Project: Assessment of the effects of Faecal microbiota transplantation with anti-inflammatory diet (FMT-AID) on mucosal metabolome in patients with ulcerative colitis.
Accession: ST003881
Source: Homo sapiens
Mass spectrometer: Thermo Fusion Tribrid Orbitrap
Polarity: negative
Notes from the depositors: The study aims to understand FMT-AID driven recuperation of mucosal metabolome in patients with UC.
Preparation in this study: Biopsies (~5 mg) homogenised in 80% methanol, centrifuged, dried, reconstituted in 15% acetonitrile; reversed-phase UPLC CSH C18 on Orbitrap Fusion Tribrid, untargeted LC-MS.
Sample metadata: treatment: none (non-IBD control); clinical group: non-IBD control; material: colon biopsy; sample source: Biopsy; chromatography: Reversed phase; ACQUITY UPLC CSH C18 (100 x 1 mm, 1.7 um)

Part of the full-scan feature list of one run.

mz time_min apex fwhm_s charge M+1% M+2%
209.1553 9.61 4.8e4 11 - - -
254.1773 9.61 4.5e4 7 - - -
337.1672 9.61 3.7e4 11 - - -
594.3806 9.61 2.2e4 12 - - -
299.1874 9.61 2.0e4 14 - - -
287.1876 9.61 2.0e4 18 - - -
260.9173 9.61 1.9e4 16 - - -
122.0249 9.61 1.7e4 11 - - -
159.1029 9.61 1.5e4 25 - - -
280.0837 9.64 2.8e5 5 - - -
471.2437 9.64 2.0e5 21 - - -
401.1962 9.64 1.3e5 5 - - -
315.1977 9.64 1.2e5 7 - - -
325.2030 9.64 6.0e4 9 - - -
589.3056 9.64 3.5e4 9 - - -
217.1451 9.64 2.0e4 19 - - -
301.2029 9.64 1.4e4 14 - - -
405.2660 9.67 2.5e5 5 - - -
506.3269 9.67 2.5e5 14 1 26 -
169.1235 9.67 8.5e4 5 - - -
265.1431 9.67 6.2e4 7 - - -
568.3857 9.67 3.3e4 16 - - -
716.2952 9.67 1.8e4 7 - - -
451.2716 9.70 3.1e5 7 1 23 -
331.2497 9.70 2.6e5 7 - - -
534.3584 9.70 2.4e5 18 1 25 -
449.1748 9.70 2.2e5 5 - - -
431.2216 9.70 1.9e5 7 - - -
585.3540 9.70 1.3e5 14 1 28 -
393.2293 9.70 1.1e5 7 - - -
399.2033 9.70 1.0e5 7 - - -
458.2408 9.70 1.0e5 5 - - -
345.2289 9.70 7.7e4 7 - - -
640.2945 9.70 6.0e4 14 1 40 -
704.3392 9.70 5.5e4 12 1 38 -
518.2882 9.70 5.4e4 10 - - -
626.3228 9.70 3.7e4 10 - - -
142.0906 9.70 2.6e4 12 - - -
307.1922 9.70 2.2e4 9 - - -
612.3902 9.70 2.2e4 12 - - -
478.2954 9.70 1.6e4 21 - - -
473.1647 9.70 1.6e4 9 - - -
550.2260 9.70 1.5e4 10 - - -
142.0924 9.70 1.5e4 9 - - -
411.2765 9.70 1.5e4 7 - - -
270.2080 9.72 2.6e5 5 - - -
395.2215 9.72 1.8e5 14 1 21 -
224.0931 9.72 1.6e5 7 - - -
508.3422 9.72 1.3e5 14 1 26 -
255.1217 9.72 9.6e4 7 - - -
654.3103 9.72 9.3e4 14 1 33 -
568.3375 9.72 6.9e4 11 1 37 -
229.1812 9.72 6.8e4 9 - - -
362.2921 9.72 6.3e4 9 - - -
702.4873 9.72 5.3e4 9 - - -
259.1920 9.72 4.3e4 7 - - -
397.1880 9.72 4.0e4 10 - - -
270.0570 9.72 3.3e4 7 - - -
568.3979 9.72 3.2e4 12 - - -
247.1709 9.72 2.6e4 16 - - -
239.1657 9.72 1.7e4 14 - - -
321.0634 9.75 4.7e4 5 - - -
295.1558 9.75 2.5e4 12 - - -
456.1621 9.75 2.3e4 7 - - -
295.1919 9.75 1.7e4 9 - - -
463.2086 9.75 1.4e4 7 - - -
231.1605 9.78 2.8e5 11 1 13 -
503.2388 9.78 2.1e5 5 - - -
130.3907 9.78 1.5e4 7 - - -
213.1499 9.81 1.7e5 9 - - -
283.2437 9.81 1.5e5 16 1 20 -
427.1595 9.81 1.4e5 14 1 20 -
327.2219 9.81 3.0e4 14 - - -
191.1806 9.81 1.5e4 9 - - -
215.1655 9.84 1.3e5 9 - - -
363.2107 9.84 4.9e4 16 - - -
480.2768 9.84 4.6e4 12 - - -
120.2033 9.84 2.2e4 7 - - -
449.1643 9.87 1.9e5 18 - - -
522.1923 9.87 1.8e5 7 - - -
453.2331 9.87 1.7e5 55 - - -
426.2179 9.87 1.2e5 5 - - -
359.2235 9.87 9.5e4 18 - - -
381.2657 9.87 6.3e4 25 - - -
269.0785 9.87 1.7e4 16 - - -
480.2904 9.90 2.5e5 14 1 19 -
480.2947 9.90 1.7e5 18 1 27 -
313.0791 9.90 1.4e5 7 - - -
136.8917 9.90 1.3e5 16 - - -
94.1589 9.90 1.0e5 13 - - -
311.1862 9.90 9.4e4 9 - - -
469.3658 9.90 8.8e4 7 - - -
315.1965 9.90 7.4e4 7 - - -
631.4751 9.90 6.8e4 9 1 55 -
120.0774 9.90 6.5e4 16 - - -
717.4394 9.90 6.1e4 13 1 44 -
464.3024 9.90 6.1e4 9 - - -
481.2930 9.90 5.9e4 12 - - -
565.2883 9.90 5.7e4 14 - - -
826.5990 9.90 5.6e4 7 - - -
564.2720 9.90 4.7e4 13 - - -
135.8948 9.90 4.6e4 18 - - -
269.1760 9.90 4.3e4 13 - - -
357.2653 9.90 4.3e4 7 - - -
351.1819 9.90 4.3e4 11 - - -
120.0788 9.90 4.0e4 16 - - -
279.1604 9.90 3.8e4 30 - - -
543.3076 9.90 3.7e4 11 - - -
453.1609 9.90 3.1e4 16 - - -
94.2459 9.90 2.7e4 9 - - -
578.2412 9.90 2.6e4 11 - - -
389.0693 9.90 2.5e4 9 - - -
578.2891 9.90 2.4e4 12 - - -
120.3281 9.90 2.1e4 11 - - -
94.3320 9.90 2.1e4 7 - - -
403.0251 9.90 1.5e4 11 - - -
690.3975 9.93 2.0e5 11 1 55 -
538.2696 9.93 9.6e4 16 1 23 26
480.3373 9.93 9.5e4 16 1 31 -
490.1679 9.93 7.1e4 14 - - -
401.1644 9.93 6.4e4 16 - - -
343.0036 9.93 6.1e4 37 - - -
241.1449 9.93 5.8e4 16 - - -
281.1767 9.93 4.9e4 11 - - -
448.1567 9.93 4.5e4 13 - - -
435.1486 9.93 4.0e4 7 - - -
76.0586 9.93 3.9e4 11 - - -
401.2920 9.93 3.1e4 11 - - -
361.8476 9.93 3.1e4 9 - - -
315.2177 9.93 2.7e4 12 - - -
418.1821 9.93 2.6e4 11 - - -
709.4002 9.93 2.5e4 9 - - -
314.9888 9.93 2.4e4 34 - - -
183.1391 9.93 2.4e4 11 - - -
188.9865 9.93 2.2e4 65 - - -
257.1398 9.93 1.9e4 21 - - -
199.0978 9.93 1.7e4 12 - - -
277.1454 9.93 1.6e4 11 - - -
243.1969 9.96 1.8e5 9 - - -
349.2391 9.96 1.4e5 14 1 26 -
259.2435 9.96 1.2e5 14 1 19 -
678.4870 9.96 1.1e5 16 1 45 -
75.8082 9.96 1.0e5 14 - - -
616.2860 9.96 8.3e4 20 1 32 -
451.1645 9.96 7.6e4 16 - - -
255.2333 9.96 7.6e4 13 - - -
391.2628 9.96 7.3e4 13 - - -
806.5341 9.96 6.9e4 11 1 40 -
399.2217 9.96 5.2e4 14 - - -
432.1616 9.96 4.4e4 16 - - -
75.9335 9.96 4.2e4 9 - - -
706.3916 9.96 3.8e4 11 - - -
494.3258 9.96 3.0e4 11 - - -
144.1029 9.96 2.5e4 7 - - -
422.1331 9.99 2.5e5 13 1 20 30
303.2205 9.99 2.3e5 14 1 24 -
334.0915 9.99 1.5e5 7 - - -
629.4570 9.99 1.4e5 13 1 43 -
303.2499 9.99 1.0e5 9 - - -
361.2391 9.99 1.0e5 18 1 32 -
429.1062 9.99 8.3e4 16 - - -
319.2286 9.99 7.7e4 16 - - -
707.3990 9.99 5.9e4 9 - - -
75.8089 9.99 5.7e4 14 - - -
485.2548 9.99 5.3e4 7 - - -
303.2154 9.99 5.3e4 11 - - -
387.1953 9.99 5.3e4 14 - - -
343.2132 9.99 4.7e4 14 - - -
697.4440 9.99 3.8e4 9 - - -
265.1811 9.99 3.6e4 13 - - -
317.2123 9.99 3.4e4 11 - - -
483.2971 9.99 3.3e4 13 - - -
229.0542 9.99 2.8e4 28 - - -
361.0311 9.99 1.9e4 27 - - -
455.1834 9.99 1.9e4 7 - - -
337.2391 10.02 2.3e5 12 1 22 -
265.1484 10.02 2.2e5 72 1 12 -
345.1689 10.02 1.7e5 7 - - -
388.2113 10.02 1.3e5 11 - - -
201.1497 10.02 1.0e5 11 - - -
287.2233 10.02 6.2e4 20 - - -
540.3686 10.02 5.9e4 11 - - -
433.1917 10.02 4.4e4 14 - - -
417.2141 10.02 4.0e4 16 - - -
178.0147 10.02 3.4e4 144 - - -
183.0299 10.02 3.3e4 34 - - -
238.0725 10.02 3.3e4 9 - - -
361.1923 10.02 3.0e4 7 - - -
497.2591 10.02 2.4e4 62 - - -
349.2153 10.02 2.2e4 13 - - -
253.1811 10.02 1.8e4 14 - - -
142.0509 10.02 1.7e4 44 - - -
215.1654 10.05 2.6e5 9 - - -
275.1657 10.05 2.0e5 7 - - -
267.1970 10.05 1.9e5 12 1 14 -
666.3974 10.05 1.5e5 9 1 48 -
254.6232 10.05 1.2e5 56 2 35 -
231.9320 10.05 1.1e5 90 - - -
363.2548 10.05 8.9e4 7 - - -
583.4745 10.05 8.1e4 7 - - -
